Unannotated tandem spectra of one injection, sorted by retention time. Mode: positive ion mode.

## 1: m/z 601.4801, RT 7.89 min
599.4238:100 539.2227:13 534.3914:19 533.3809:19 463.3423:12 395.3694:12 349.2120:12 345.1989:18 318.1704:17 317.1731:18 314.9966:11 313.2836:13 294.1727:11 289.1769:12 265.1375:12 261.1439:15 250.1087:12 143.0754:14

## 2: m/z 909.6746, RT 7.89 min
907.6588:58 907.6066:100 906.5994:50 905.6742:46 905.6196:45 905.5688:65 891.6172:42 645.5128:42 629.4049:45 401.2419:49 365.2010:58 361.2708:42 317.1866:52 281.1045:48 233.1066:60 175.1498:47 153.0851:45 58.9047:52

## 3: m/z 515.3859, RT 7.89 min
513.1821:12 497.4074:13 348.0366:12 296.0379:12 264.1443:14 263.1223:16 262.1435:19 261.1457:78 261.1118:12 235.1269:16 234.1227:19 233.1524:37 233.1150:100 231.8221:11 175.0893:15 173.0219:14 153.1884:16 133.1011:13

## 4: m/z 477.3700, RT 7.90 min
475.3382:87 461.3115:69 421.2318:59 413.1369:73 338.2567:66 306.2071:72 282.1625:59 252.1351:62 249.1443:67 235.1220:92 206.1887:67 204.1010:70 201.8684:80 195.0110:64 177.1558:59 159.0422:100 158.1031:62 122.0945:75

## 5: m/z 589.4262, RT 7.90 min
587.3987:53 586.4904:16 586.4030:22 499.3763:17 431.2245:15 378.3009:15 338.1653:14 335.1884:16 334.1693:15 333.1672:100 331.1504:47 317.1795:21 307.2310:14 263.9473:14 259.1746:21 243.1379:39 135.1254:14 111.0811:15

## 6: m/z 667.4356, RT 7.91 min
665.4782:41 664.5430:11 664.4814:27 663.4822:9 621.4296:22 603.4057:8 601.4369:14 600.4299:54 599.4294:100 509.1179:8 505.1278:9 481.3582:9 311.2973:12 229.0901:8 226.9550:9 135.1162:11 109.0980:9 89.1071:8

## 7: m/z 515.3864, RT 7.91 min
513.4078:10 513.3333:9 512.9930:9 512.6778:7 436.3229:7 429.4053:7 290.2093:7 262.1475:23 261.1474:100 235.1275:11 233.1151:31 226.7843:7 224.2370:8 196.2126:7 145.1092:6 119.9615:6 109.9159:8 105.0690:8

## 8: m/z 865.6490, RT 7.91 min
863.5876:100 862.5797:45 861.6019:49 823.0233:36 812.3027:38 725.1511:36 721.4875:56 551.4266:33 527.3359:33 507.3605:44 483.2791:34 477.3654:46 459.0846:35 405.2566:51 401.2234:34 389.1938:35 158.9655:33 121.1033:33

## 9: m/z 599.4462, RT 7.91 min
597.4357:100 596.3839:42 483.2160:23 445.3142:23 437.2622:23 397.8447:22 345.2045:58 344.1559:22 317.1696:24 315.1449:23 249.1077:25 247.2645:21 237.0959:22 231.1716:26 215.1124:26 189.1354:27 163.0699:23 72.1001:22

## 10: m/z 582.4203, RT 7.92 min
580.4163:100 579.4169:86 578.8963:45 553.3990:41 521.3776:38 516.3833:40 512.3041:38 483.3734:42 457.3989:44 337.1092:37 323.1809:39 261.1504:51 243.1758:38 233.1172:63 213.1743:38 195.1388:41 153.1294:40 152.1052:43

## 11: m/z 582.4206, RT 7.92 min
580.8945:42 580.4385:75 579.4213:70 575.4105:36 574.9077:29 566.3287:30 538.8948:30 518.3847:40 517.3870:100 515.3772:31 513.3531:32 443.3554:27 438.3022:31 329.1399:29 307.1682:33 275.3199:30 197.1467:31 171.0292:28

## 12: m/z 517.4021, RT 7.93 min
515.3893:4 515.3513:3 474.2959:3 450.3575:3 263.1469:5 262.1498:17 261.1459:100 233.1130:12 163.1140:4 121.0661:4 119.0840:4 67.9715:4

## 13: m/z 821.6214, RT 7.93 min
819.6495:33 819.5604:100 818.5345:30 803.4452:26 621.4342:29 563.3463:46 483.3643:25 465.3863:26 446.3069:28 443.3157:31 389.3152:29 355.1697:36 351.2078:27 338.2528:27 331.1911:35 307.1514:30 265.9718:51 189.0068:28

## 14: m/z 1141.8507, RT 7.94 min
1023.6615:79 670.4606:60 633.4637:79 594.4038:82 590.4010:63 589.4064:100 563.4284:72 517.3868:63 465.2190:57 445.2978:82 324.8165:64 322.2412:76 261.1407:88 231.1382:63 231.0355:60 226.9684:75 182.1076:57 123.0455:62

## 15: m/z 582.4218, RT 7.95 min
580.4492:72 580.4357:76 580.4104:86 580.4022:63 579.4087:87 517.3800:100

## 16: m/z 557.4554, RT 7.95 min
555.4271:79 555.3843:75 554.4038:44 553.9503:38 528.4295:33 491.1422:35 489.3941:34 390.2060:35 319.2137:39 317.1723:100 301.1403:32 296.1984:38 277.1433:58 217.0706:33 217.0003:35 187.9282:34 165.0539:33 151.0642:33

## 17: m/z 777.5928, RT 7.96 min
775.5331:100 774.5143:49 773.5220:33 759.5457:30 693.9811:24 534.3921:29 519.2990:33 487.3000:30 477.3189:26 465.3172:24 419.2474:26 415.9826:23 364.2246:23 352.2223:23 231.0994:23 154.0361:25 137.1368:23 128.9559:24

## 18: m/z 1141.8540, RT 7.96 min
1140.0927:87 1137.7089:78 704.3471:71 660.3290:74 641.4210:78 633.4271:84 589.4249:75 521.3768:80 517.3827:100 516.3894:71 460.1796:79 420.8639:83 396.1720:84 361.0895:68 307.1818:67 242.1439:70 212.9853:67 210.9943:76

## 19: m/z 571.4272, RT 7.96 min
569.3801:34 568.4257:34 487.3110:17 485.3486:22 463.3333:22 429.2784:34 427.3261:27 374.7207:15 317.1716:100 316.1602:25 315.1561:90 313.1446:17 311.2147:19 289.2365:24 174.1595:24 173.1524:39 165.0539:16 115.1235:16

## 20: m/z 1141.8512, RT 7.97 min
1139.7814:55 1139.6958:60 1129.3682:56 945.5701:53 645.4717:72 633.4248:80 629.4556:56 590.4100:85 589.4103:83 533.3820:76 519.2721:52 362.9224:100 293.0888:59 226.9787:62 226.9517:94 203.1161:55 165.0590:54 158.9680:87

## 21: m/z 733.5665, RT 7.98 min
731.5400:100 731.4869:78 731.3895:47 730.5545:49 730.4602:47 729.5225:48 696.3375:40 673.4705:44 634.4246:40 477.3379:50 431.2776:42 403.2479:50 401.2297:48 397.2812:39 377.2235:56 349.1652:43 333.2133:44 251.0875:58

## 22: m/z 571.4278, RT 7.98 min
569.4364:24 569.3867:65 568.8872:23 568.4221:24 568.3781:22 544.3693:20 543.3862:25 507.4046:28 429.2794:28 317.1729:100 315.1543:39 313.1384:22 311.2186:20 293.1694:29 245.0782:30 226.9548:23 174.1606:26 173.1524:23

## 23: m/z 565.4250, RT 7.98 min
563.4168:43 562.4205:20 339.2994:8 335.1910:8 320.1987:8 308.1904:35 307.1859:100 281.1309:9 265.1437:9 251.1537:9 250.1620:8 229.7524:9 226.9487:27 225.1131:8 214.0401:10 158.9680:11 153.0849:9 147.0848:9

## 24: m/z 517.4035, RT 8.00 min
515.3715:10 514.4133:10 513.2491:3 495.0591:3 475.3461:4 451.3466:4 278.1348:3 265.1437:4 263.1302:4 262.1504:20 261.1471:100 260.1420:3 257.1166:3 247.0985:3 235.1326:5 157.1217:3 147.0077:3 83.0416:3

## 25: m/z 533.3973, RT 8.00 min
531.4418:47 531.3690:100 493.3705:91 434.3971:41 357.2412:36 347.2317:40 318.7946:34 279.1556:36 276.7701:37 275.1678:39 249.1101:59 244.0290:43 224.1385:36 219.1038:38 144.0832:35 123.0776:38 107.0821:39 56.0568:35

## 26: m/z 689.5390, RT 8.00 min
687.5015:70 687.4550:71 686.4722:43 655.4654:40 524.8381:37 489.3546:49 453.1848:38 433.2143:52 430.2705:50 419.2390:38 395.2623:37 361.2329:100 319.2919:41 293.1296:84 267.1234:49 195.0608:36 191.0736:40 145.1019:66

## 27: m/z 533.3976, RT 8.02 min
531.8496:39 531.3687:100 530.3739:38 473.3949:36 463.3258:58 393.1340:39 358.0044:42 279.1563:51 277.1479:37 266.7975:34 251.1284:35 242.7445:35 237.1077:38 206.2083:38 196.9873:36 181.0864:37 156.9846:35 149.0933:37

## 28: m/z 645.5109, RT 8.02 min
643.4535:100 611.4354:38 559.3857:44 547.3658:38 401.3052:58 401.2435:43 391.2390:46 389.2325:42 373.2630:49 347.2171:85 329.2243:46 323.3805:47 319.1907:45 317.1657:59 315.2715:38 306.1753:42 291.1581:39 285.1965:46

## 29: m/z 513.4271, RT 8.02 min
511.3618:34 510.7426:33 474.2607:34 469.3064:36 463.2560:35 449.3362:35 344.3582:47 316.3281:34 281.0941:38 261.1447:100 235.1292:85 233.1346:42 191.1065:34 167.1101:44 149.0860:33 133.0344:38 117.0626:41 99.0445:43

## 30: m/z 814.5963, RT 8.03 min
812.5884:55 812.5219:62 811.5692:100 811.4641:39 810.5897:59 810.5394:56 808.4008:38 807.9033:37 794.5201:37 753.5445:37 679.4907:53 534.4016:40 449.3446:39 430.6953:37 333.9541:38 307.1481:62 226.9486:50 109.1041:51

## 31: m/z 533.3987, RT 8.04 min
531.3969:100 531.3601:98 531.2397:44 475.3369:45 449.2899:65 447.8577:48 423.9863:52 383.2099:45 353.0885:48 337.1815:44 306.1752:53 303.2974:44 282.2856:53 277.1330:53 276.1337:83 249.1120:100 205.1958:46 121.1009:46

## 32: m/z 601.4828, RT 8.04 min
599.4481:59 534.4667:31 534.3719:49 533.3875:100 522.0805:27 518.3613:24 459.2711:26 412.3643:30 371.2371:28 367.3126:25 345.2015:51 343.1865:34 276.1218:27 265.9601:30 264.9298:29 218.0884:25 157.9678:28 129.9839:33

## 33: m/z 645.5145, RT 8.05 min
643.5377:46 643.4539:100 642.4437:69 641.4911:35 608.7288:36 577.4016:39 417.2802:36 401.2182:35 389.2332:53 363.2107:43 347.2172:49 343.2188:35 335.1798:46 333.2131:41 293.1328:33 277.1835:34 223.1421:35 133.1031:36

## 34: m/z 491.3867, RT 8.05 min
489.3591:80 471.7780:82 448.2871:71 431.3557:70 428.3254:82 425.2320:82 263.1751:73 236.1317:89 235.1375:96 209.1083:84 205.0762:93 203.9102:89 191.1065:70 189.1241:96 149.0985:88 142.0992:71 121.1053:100 105.0667:86

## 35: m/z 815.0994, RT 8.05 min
813.5780:100 812.5981:57 812.5506:23 812.0233:23 811.5638:54 811.3774:20 652.0305:21 574.8258:21 537.3381:20 534.3859:24 533.3752:23 495.3243:25 477.3593:23 403.2566:20 269.1576:20 226.9542:41 225.1666:20 218.1295:21

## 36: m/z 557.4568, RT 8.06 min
555.4253:57 491.3270:34 489.3322:36 458.3824:32 405.3358:31 386.7762:29 347.2536:31 317.1819:47 315.1831:30 304.9029:29 303.1542:71 301.1458:100 300.8400:29 275.1168:30 249.1060:32 220.1401:31 179.0636:34 163.0391:31

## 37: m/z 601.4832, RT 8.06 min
599.5173:26 599.4472:100 537.4073:24 534.3842:30 533.3781:43 531.3652:22 517.2842:20 427.3546:20 397.9113:20 347.1855:20 345.1995:52 343.1856:28 329.2208:28 301.1677:31 214.8379:30 197.1352:20 125.0698:20 115.0744:20

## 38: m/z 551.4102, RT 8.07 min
549.4100:100 531.3937:24 481.2629:20 349.2649:22 313.2711:27 299.1213:23 295.1606:20 281.1540:24 273.1755:23 270.2777:21 262.2501:21 240.1341:20 239.1203:31 214.9749:24 196.2010:22 184.2227:25 158.9691:19 133.1146:20

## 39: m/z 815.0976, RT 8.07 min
813.5669:100 812.8792:26 812.5883:26 812.5355:29 811.7970:26 811.6221:30 811.5624:52 811.5342:33 801.5815:25 782.4452:27 765.1917:25 557.4095:26 533.3777:38 513.3361:26 283.0344:26 226.9468:27 198.1277:26 114.9997:30

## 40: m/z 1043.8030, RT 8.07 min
1041.7134:15 1041.6562:13 1040.6758:13 601.4274:9 589.4406:9 587.2985:10 561.4128:11 536.3970:11 535.3817:12 534.3824:40 533.3791:100 531.3771:15 430.9178:12 399.2492:9 362.9327:11 298.9958:9 226.9513:30 123.0409:10

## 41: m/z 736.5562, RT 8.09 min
734.5041:79 733.4869:77 718.5366:47 716.4739:58 673.4805:44 601.4522:68 574.4774:44 556.4611:49 551.3824:76 534.4205:39 484.3260:41 483.3083:59 482.3091:100 321.2589:53 320.2554:78 287.2353:54 233.0739:40 185.0422:70

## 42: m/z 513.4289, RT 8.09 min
511.8802:29 511.3928:100 502.3507:30 455.3631:36 391.8339:31 359.2207:29 344.1700:34 341.3022:34 302.2282:39 275.1644:35 262.2469:39 261.1628:37 259.1517:32 233.1088:60 215.1324:34 177.1290:27 125.0943:29 123.0343:27

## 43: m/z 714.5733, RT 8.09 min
712.4999:5 535.4877:5 534.4800:10 517.4767:4 516.4750:28 487.3768:5 460.2392:5 433.2242:4 431.1960:4 280.2621:18 264.2578:8 263.2544:29 262.2533:100 250.2536:13 147.1185:5 121.1032:10 119.0893:5 107.0826:7

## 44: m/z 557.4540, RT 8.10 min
555.4121:100 555.3502:75 554.8679:53 554.4183:60 514.3938:45 474.3040:44 450.3189:48 305.1721:54 303.1480:73 301.1410:44 291.1954:43 289.1765:48 287.0027:49 206.0913:42 195.0662:48 192.0423:42 181.8793:48 173.8728:40

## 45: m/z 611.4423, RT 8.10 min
609.7440:67 609.4185:69 609.0800:54 608.7483:100 608.4527:45 604.0866:21 582.3957:19 543.8912:18 529.4091:29 467.3827:18 411.3551:18 331.1943:18 329.1455:25 313.2690:18 261.1499:31 207.0173:19 183.1011:32 167.1117:20

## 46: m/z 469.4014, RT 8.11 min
467.8253:78 440.3478:73 439.9557:100 419.7179:80 406.1087:86 383.0852:74 370.1726:84 366.9047:80 348.1768:73 322.1477:86 317.8505:73 306.1263:76 266.9760:78 265.9665:96 241.1513:76 197.9737:82 156.0739:80 119.9285:80

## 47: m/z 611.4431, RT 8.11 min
609.8173:18 609.7537:38 609.4255:61 609.3380:28 609.0901:100 608.7551:74 608.5751:14 608.4501:45 608.2712:14 574.7302:15 541.4357:13 427.3530:20 411.4077:14 411.3549:17 333.1577:22 217.0822:24 209.1082:13 200.9507:13

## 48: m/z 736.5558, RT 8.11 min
734.5154:25 734.4935:61 733.5023:89 733.0318:25 718.5057:26 667.1221:30 601.4572:26 556.4738:35 482.3139:58 481.3521:35 474.0915:25 307.1536:25 233.0731:100 231.0994:25 209.0910:30 177.0892:25 130.0783:28 105.0728:28

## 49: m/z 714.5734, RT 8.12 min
712.4705:15 651.4921:16 624.4833:18 561.4219:15 534.4798:22 517.4729:25 516.4708:29 477.3422:16 433.2102:46 417.2306:24 401.2622:15 333.1645:17 280.2654:15 272.2767:23 263.2592:35 262.2526:100 250.2534:31 211.0983:18

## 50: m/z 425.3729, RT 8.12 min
411.3492:55 295.9620:71 249.1533:70 239.1790:54 231.1862:79 225.1606:57 201.1622:54 192.0973:56 185.1550:61 175.1158:100 173.1343:62 169.0995:60 163.1096:59 159.1177:70 147.1147:65 131.0873:66 95.0851:70 55.0280:71

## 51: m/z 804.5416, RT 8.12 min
802.5791:42 802.5262:30 801.5476:63 800.5334:30 737.5345:25 736.5374:100 567.5825:17 547.3253:20 545.3416:18 535.3864:20 463.2710:21 344.9339:16 335.1396:17 331.1833:24 274.1492:20 264.9297:34 226.9542:23 195.1050:22

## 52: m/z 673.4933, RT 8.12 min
671.5634:21 671.4753:32 671.4496:18 670.4755:15 555.4196:15 534.3824:16 419.2396:28 418.2280:22 417.2235:71 415.1929:14 347.2261:13 319.2241:14 317.1720:100 309.1329:14 279.1572:16 265.9551:13 261.1475:31 249.1499:18

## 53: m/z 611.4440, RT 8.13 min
609.7520:29 609.4181:100 609.1550:18 609.0878:94 608.7490:80 608.4579:57

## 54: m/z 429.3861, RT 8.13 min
427.3599:44 412.3614:55 411.3600:98 394.3584:42 393.3471:81 229.1609:40 213.1617:40 199.1466:42 187.1498:49 185.1305:44 175.1126:100 173.1348:34 163.1140:42 161.0936:51 159.1191:55 131.0810:39 119.0841:36 105.0675:73

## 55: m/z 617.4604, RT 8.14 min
615.4709:52 615.4255:61 614.4402:41 613.4178:29 573.9053:24 363.2151:61 362.2049:48 361.1994:100 355.8774:25 344.2138:25 335.1735:31 333.1623:100 277.1534:23 263.1190:25 261.1464:34 261.1110:33 231.0995:29 229.1285:23

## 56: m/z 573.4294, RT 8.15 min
571.4429:9 571.4069:5 570.3949:4 551.2568:3 511.7310:4 363.2947:4 333.1583:3 319.1813:8 318.1760:14 317.2176:4 317.1725:100 293.1700:4 234.2773:4 220.0985:4 175.9688:4 167.1295:4 150.0659:4 135.0441:4

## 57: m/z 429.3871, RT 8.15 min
411.3631:52 229.1540:46 215.1716:54 189.1301:61 185.1347:75 175.1140:100 173.0967:56 172.1214:49 171.1181:69 163.1083:46 159.1164:96 157.1018:84 149.1328:63 142.0830:69 107.0848:65 107.0480:46 105.0718:70 95.0860:70

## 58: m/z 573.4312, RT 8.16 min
571.4304:4 571.3900:7 554.4738:3 320.1839:5 319.1798:4 318.1759:23 317.1722:100 315.1529:3 307.1858:4

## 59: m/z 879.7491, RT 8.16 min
877.5955:9 877.3987:7 876.5804:8 713.5113:8 643.4664:9 611.3841:7 578.4114:7 549.3629:7 470.3715:8 469.3652:13 453.3574:11 452.3576:30 451.3523:100 292.1902:8 265.9566:7 226.9514:7 158.9625:11 151.0762:7

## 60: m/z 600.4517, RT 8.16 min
543.4016:23 503.3526:20 445.3190:24 430.2904:24 427.3078:30 391.3061:21 346.2032:32 345.2021:87 343.1857:19 333.1783:19 319.1828:27 317.1686:100 311.2242:20 291.1713:20 243.1729:23 226.9489:18 214.1543:35 173.1535:46

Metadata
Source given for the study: LapTop
Acquired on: maXis
Study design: 47 runs from 96-well plate positions, measured on a maXis instrument.
Study: LapTop v2
